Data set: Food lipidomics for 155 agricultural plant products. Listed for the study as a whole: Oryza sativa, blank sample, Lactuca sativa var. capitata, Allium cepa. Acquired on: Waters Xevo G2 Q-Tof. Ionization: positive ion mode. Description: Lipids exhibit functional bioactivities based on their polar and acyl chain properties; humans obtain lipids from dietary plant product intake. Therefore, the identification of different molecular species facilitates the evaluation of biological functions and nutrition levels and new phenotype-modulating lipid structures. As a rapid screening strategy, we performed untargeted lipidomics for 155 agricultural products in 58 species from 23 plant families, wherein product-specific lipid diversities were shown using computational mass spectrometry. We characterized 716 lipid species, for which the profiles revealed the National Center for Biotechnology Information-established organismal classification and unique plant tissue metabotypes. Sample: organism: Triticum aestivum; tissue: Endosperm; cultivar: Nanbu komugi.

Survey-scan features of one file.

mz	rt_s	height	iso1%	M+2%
199.172	678	7.2e2	-	-
151.095	678	7.1e2	-	-
171.151	678	1.4e3	-	-
193.145	678	1.1e3	-	-
205.086	678	9.7e2	-	-
151.102	678	7.5e2	-	-
444.404	679	9.9e2	-	-
255.162	679	6.0e2	-	-
103.112	679	1.4e3	-	-
399.346	679	1.3e3	-	-
227.130	679	1.1e3	-	-
195.126	679	7.7e2	-	-
280.168	679	6.4e2	-	-
193.147	679	9.7e2	-	-
190.958	679	1.6e3	-	-
309.220	679	6.6e2	-	-
187.097	680	6.0e2	-	-
237.169	680	7.8e2	-	-
1029.941	680	1.4e3	-	-
450.351	680	6.8e2	-	-
201.113	680	6.0e2	-	-
211.133	681	1.2e3	-	-
991.933	681	8.8e2	-	-
994.887	681	8.4e2	-	-
420.318	681	1.4e3	-	-
444.413	681	8.8e2	-	-
123.081	682	7.0e2	-	-
255.162	682	6.4e2	-	-
1030.951	682	1.1e3	-	-
428.385	682	8.1e2	-	-
896.779	682	6.3e2	-	-
229.144	682	6.2e2	-	-
164.960	683	6.7e2	-	-
1016.949	683	1.6e3	-	-
444.402	683	7.7e2	-	-
195.115	683	7.4e2	-	-
237.163	683	5.9e2	-	-
1055.971	683	9.9e2	64	-
135.101	683	8.9e2	-	-
485.427	683	7.9e2	-	-
433.329	683	7.1e2	-	-
183.111	683	1.1e3	-	-
449.338	683	9.7e2	44	-
167.032	684	7.5e2	-	-
1019.898	684	6.2e2	-	-
399.351	684	1.4e3	-	-
169.089	684	8.7e2	-	-
280.166	684	7.9e2	-	-
371.316	685	9.1e2	-	-
188.958	685	1.6e3	-	-
1055.952	685	9.1e2	-	-
111.082	685	6.4e2	-	-
185.118	685	6.2e2	-	-
195.123	685	1.1e3	-	-
449.335	685	9.2e2	-	-
237.168	686	7.1e2	-	-
413.270	686	7.5e2	-	-
207.162	686	7.1e2	-	-
450.352	686	6.5e2	-	-
227.128	686	1.0e3	-	-
151.099	686	1.1e3	-	-
205.089	686	6.7e2	-	-
195.129	686	6.2e2	-	-
187.099	687	6.5e2	-	-
445.400	687	6.4e2	-	-
139.041	687	7.3e2	-	-
416.366	687	6.1e2	-	-
103.113	687	1.3e3	-	-
267.152	687	7.6e2	-	-
950.904	688	8.8e2	-	-
449.343	688	7.9e2	-	-
989.922	688	8.0e2	-	-
371.310	688	7.3e2	-	-
171.148	688	1.1e3	-	-
444.410	688	9.0e2	-	-
188.961	689	1.3e3	-	-
199.172	689	8.1e2	-	-
195.140	689	7.6e2	-	-
279.160	689	1.7e3	-	-
207.161	689	8.3e2	-	-
171.104	689	7.3e2	-	-
185.118	689	7.3e2	-	-
155.110	689	7.2e2	-	-
782.709	689	7.1e2	-	-
976.930	689	9.5e2	-	-
316.181	689	7.7e2	-	-
155.113	689	6.7e2	-	-
193.146	690	1.2e3	-	-
1041.933	690	9.9e2	-	-
157.090	690	7.1e2	-	-
114.092	690	6.2e2	-	-
169.087	691	1.1e3	-	-
450.357	691	6.7e2	-	-
399.357	691	9.2e2	-	-
155.107	691	9.2e2	-	-
197.119	691	6.6e2	-	-
141.092	691	6.0e2	-	-
393.296	691	5.9e2	-	-
205.088	692	6.4e2	-	-
449.335	692	1.0e3	-	-
293.175	692	7.2e2	-	-
171.135	693	7.3e2	-	-
188.957	693	1.6e3	-	-
211.134	693	9.3e2	-	-
167.107	693	7.1e2	-	-
1040.975	693	1.6e3	-	-
1041.960	693	1.4e3	-	-
102.089	693	7.6e2	-	-
371.311	693	7.6e2	-	-
185.113	693	7.2e2	-	-
130.158	694	6.9e2	-	-
121.100	694	6.2e2	-	-
226.181	694	7.9e2	-	-
199.168	694	6.4e2	-	-
190.955	695	1.1e3	-	-
399.347	695	1.2e3	-	-
187.094	695	6.9e2	-	-
171.151	695	1.3e3	-	-
449.347	695	7.4e2	-	-
420.320	696	1.8e3	-	-
227.125	696	1.0e3	-	-
1002.943	696	8.6e2	-	-
255.163	696	7.8e2	-	-
114.093	696	6.2e2	-	-
169.088	697	1.2e3	-	-
384.353	697	7.9e2	-	-
371.313	697	1.0e3	-	-
309.228	698	8.7e2	-	-
413.260	698	8.0e2	-	-
164.956	698	1.0e3	-	-
237.171	698	7.7e2	-	-
517.290	698	7.9e2	-	-
428.381	698	6.5e2	-	-
183.102	698	1.2e3	-	-
293.176	698	7.6e2	-	-
267.154	699	1.0e3	-	-
399.347	699	1.2e3	-	-
255.160	699	7.4e2	-	-
171.100	699	9.1e2	-	-
1003.939	699	7.8e2	-	-
245.141	699	6.5e2	-	-
171.132	699	6.3e2	-	-
371.307	700	1.5e3	-	-
965.935	700	7.3e2	-	-
444.403	700	7.9e2	-	-
478.354	700	1.1e3	-	-
445.413	701	7.2e2	-	-
119.089	701	7.4e2	-	-
227.131	701	9.4e2	-	-
413.267	701	8.3e2	-	-
449.340	701	7.6e2	-	-
185.117	701	6.7e2	-	-
428.378	701	6.6e2	-	-
155.106	701	6.2e2	-	-
188.958	702	1.4e3	-	-
400.340	702	6.6e2	-	-
195.120	702	8.2e2	-	-
371.309	702	7.1e2	-	-
225.113	702	6.3e2	-	-
227.127	702	1.0e3	-	-
269.141	702	6.7e2	-	-
205.086	703	8.6e2	-	-
253.176	703	7.0e2	-	-
213.152	703	5.8e2	-	-
444.406	703	8.5e2	-	-
441.294	703	6.2e2	-	-
171.149	703	1.1e3	-	-
195.124	703	8.7e2	-	-
151.097	704	1.6e3	-	-
193.144	704	1.4e3	-	-
229.147	704	6.7e2	-	-
199.170	705	6.0e2	-	-
279.156	706	1.4e3	-	-
422.332	706	8.7e2	-	-
156.113	706	8.4e2	-	-
227.130	706	1.2e3	-	-
414.269	706	7.9e2	-	-
485.421	706	7.7e2	-	-
155.108	706	6.6e2	-	-
139.047	706	6.1e2	-	-
190.959	706	1.5e3	-	-
990.924	706	8.7e2	-	-
171.147	707	8.8e2	-	-
964.919	707	7.8e2	-	-
195.126	707	7.1e2	-	-
235.156	707	7.0e2	-	-
213.111	707	8.6e2	-	-
237.172	707	6.8e2	-	-
123.080	707	6.7e2	-	-
130.163	707	7.5e2	-	-
151.094	708	1.1e3	-	-
207.161	708	6.9e2	-	-
211.133	708	9.8e2	-	-
229.143	708	6.0e2	-	-
309.231	708	9.0e2	-	-
139.076	708	5.9e2	-	-
444.400	709	9.2e2	-	-
449.345	709	7.8e2	-	-
413.265	709	8.9e2	-	-
195.122	709	7.6e2	-	-
257.142	709	5.8e2	-	-
371.314	710	9.2e2	-	-
896.760	710	9.1e2	-	-
239.131	710	6.3e2	-	-
420.321	710	1.3e3	-	-
1018.973	710	7.1e2	-	-
185.081	710	6.5e2	-	-
139.047	710	6.1e2	-	-
313.275	710	6.0e2	-	-
198.158	711	6.2e2	-	-
107.967	711	6.0e2	-	-
185.117	711	6.0e2	-	-
193.146	711	9.1e2	-	-
151.102	711	7.9e2	-	-
444.408	711	6.5e2	-	-
190.958	712	1.6e3	-	-
450.325	712	9.5e2	-	-
155.106	712	7.7e2	-	-
267.160	712	6.2e2	-	-
428.384	712	5.9e2	-	-
157.089	712	7.4e2	-	-
517.290	712	7.0e2	-	-
327.000	712	6.7e2	-	-
167.108	712	6.6e2	-	-
123.081	712	6.5e2	-	-
449.327	712	6.0e2	-	-
209.116	712	5.9e2	-	-
327.074	712	7.9e2	-	-
213.113	712	6.9e2	-	-
399.343	713	8.6e2	-	-
185.120	713	6.3e2	-	-
255.196	713	5.8e2	-	-
183.101	713	1.0e3	-	-
991.940	713	7.0e2	-	-
477.367	713	5.9e2	-	-
253.141	713	9.3e2	-	-
384.340	713	5.9e2	-	-
171.101	714	6.5e2	-	-
1017.960	714	1.2e3	-	-
902.793	715	1.1e3	-	-
433.339	715	9.0e2	-	-
207.160	715	6.9e2	-	-
151.097	715	1.2e3	-	-
129.098	715	8.4e2	-	-
485.435	715	7.4e2	-	-
485.423	715	7.8e2	-	-
225.110	715	7.8e2	-	-
157.088	715	7.1e2	-	-
399.345	716	1.4e3	-	-
171.151	716	8.7e2	-	-
102.091	716	6.7e2	-	-
111.091	716	7.3e2	-	-
371.317	716	1.2e3	-	-
101.060	716	9.6e2	-	-
183.101	716	8.0e2	-	-
195.126	717	7.3e2	-	-
876.815	717	6.2e2	-	-
227.127	717	8.6e2	-	-
139.047	717	7.1e2	-	-
309.228	717	6.9e2	-	-
416.377	717	6.7e2	-	-
239.163	718	8.9e2	-	-
449.341	718	8.1e2	-	-
167.110	718	6.1e2	-	-
227.129	718	1.1e3	-	-
211.173	718	6.8e2	-	-
195.125	718	6.2e2	-	-
1195.111	719	6.8e2	-	-
477.365	719	6.1e2	-	-
413.270	719	6.0e2	-	-
428.379	719	7.3e2	-	-
1016.958	719	1.6e3	-	-
309.223	719	6.6e2	-	-
246.175	720	6.9e2	-	-
227.124	720	9.3e2	-	-
114.093	720	8.9e2	-	-
183.105	720	5.8e2	-	-
103.112	721	1.4e3	-	-
211.130	721	9.5e2	-	-
309.229	721	8.2e2	-	-
414.274	721	7.0e2	-	-
393.296	721	5.9e2	-	-
420.312	721	1.0e3	-	-
171.149	722	1.2e3	-	-
371.310	722	1.2e3	-	-
193.145	722	1.1e3	-	-
280.166	722	9.7e2	-	-
444.398	722	7.0e2	-	-
151.098	722	1.1e3	-	-
260.146	722	8.4e2	-	-
399.347	723	1.4e3	-	-
155.109	723	7.2e2	-	-
444.409	723	8.3e2	-	-
155.102	723	7.6e2	-	-
237.170	723	7.0e2	-	-
205.087	723	7.6e2	-	-
157.095	723	7.0e2	-	-
128.107	723	5.9e2	-	-
213.116	724	7.4e2	-	-
227.129	725	9.0e2	-	-
171.129	725	6.3e2	-	-
428.376	725	6.0e2	41	-
237.152	725	6.5e2	-	-
201.112	725	6.1e2	-	-
195.123	726	1.5e3	-	-
1042.965	726	7.7e2	-	-
280.168	726	6.5e2	-	-
205.084	727	6.9e2	-	-
199.167	727	6.0e2	-	-
420.320	727	1.7e3	-	-
449.333	727	9.9e2	-	-
139.042	728	7.8e2	-	-
450.341	728	7.3e2	-	-
444.406	728	7.0e2	-	-
237.171	728	6.5e2	-	-
157.088	728	8.2e2	-	-
171.148	728	1.4e3	-	-
193.148	728	1.3e3	-	-
371.316	728	1.2e3	-	-
477.368	728	7.9e2	-	-
207.160	728	7.7e2	-	-
193.121	728	6.1e2	-	-
169.087	729	1.1e3	-	-
226.186	729	6.2e2	-	-
399.344	729	1.4e3	24	-
205.086	729	6.0e2	-	-
149.933	729	1.8e3	-	-
227.133	729	1.0e3	-	-
195.134	729	7.1e2	-	-
183.107	729	6.7e2	-	-
393.289	729	8.3e2	-	-
309.230	729	6.1e2	-	-
197.119	729	6.0e2	-	-
211.132	730	8.2e2	-	-
201.113	730	6.6e2	-	-
139.077	730	6.2e2	-	-
384.347	730	6.1e2	-	-
413.269	730	8.3e2	-	-
185.114	730	8.2e2	-	-
163.133	730	6.0e2	-	-
209.080	730	5.9e2	-	-
149.926	731	1.1e3	-	-
427.365	731	6.9e2	-	-
213.145	731	6.5e2	-	-
371.317	731	9.9e2	-	-
416.370	731	8.3e2	-	-
433.335	732	7.7e2	-	-
167.111	732	6.7e2	-	-
111.083	732	6.6e2	-	-
151.097	732	1.2e3	-	-
173.081	732	7.9e2	-	-
436.346	732	5.9e2	-	-
420.320	732	1.7e3	-	-
195.125	732	8.3e2	-	-
444.401	733	1.1e3	-	-
246.167	733	7.3e2	-	-
111.094	733	6.9e2	-	-
169.087	733	1.3e3	-	-
207.165	733	8.0e2	-	-
166.957	733	7.0e2	-	-
253.184	734	6.7e2	-	-
193.145	734	1.0e3	-	-
199.170	734	7.3e2	-	-
229.146	734	6.7e2	-	-
371.313	734	8.8e2	-	-
338.342	734	7.1e2	-	-
227.123	735	9.9e2	-	-
185.085	735	9.6e2	-	-
413.268	735	8.5e2	-	-
227.128	735	1.5e3	-	-
195.123	735	7.0e2	-	-
251.187	735	1.8e3	-	-
433.326	735	8.9e2	-	-
182.192	735	6.1e2	-	-
207.158	736	7.1e2	-	-
281.251	736	5.8e2	-	-
114.088	736	8.7e2	-	-
227.201	736	6.1e2	-	-
199.179	736	5.9e2	-	-
188.958	737	1.7e3	-	-
253.182	737	6.1e2	-	-
171.143	737	7.6e2	-	-
449.339	737	1.1e3	-	-
185.118	737	7.5e2	-	-
427.379	738	1.6e3	-	-
309.220	738	9.0e2	-	-
205.088	738	7.0e2	-	-
114.093	738	6.9e2	-	-
171.150	738	1.0e3	-	-
201.111	738	7.8e2	-	-
183.104	738	9.3e2	-	-
151.102	738	7.7e2	-	-
260.154	738	5.9e2	-	-
211.135	739	8.7e2	-	-
226.182	739	6.2e2	-	-
195.122	740	7.1e2	-	-
117.091	740	6.8e2	-	-
193.142	740	9.5e2	-	-
293.188	740	6.4e2	-	-
822.762	741	6.4e2	-	-
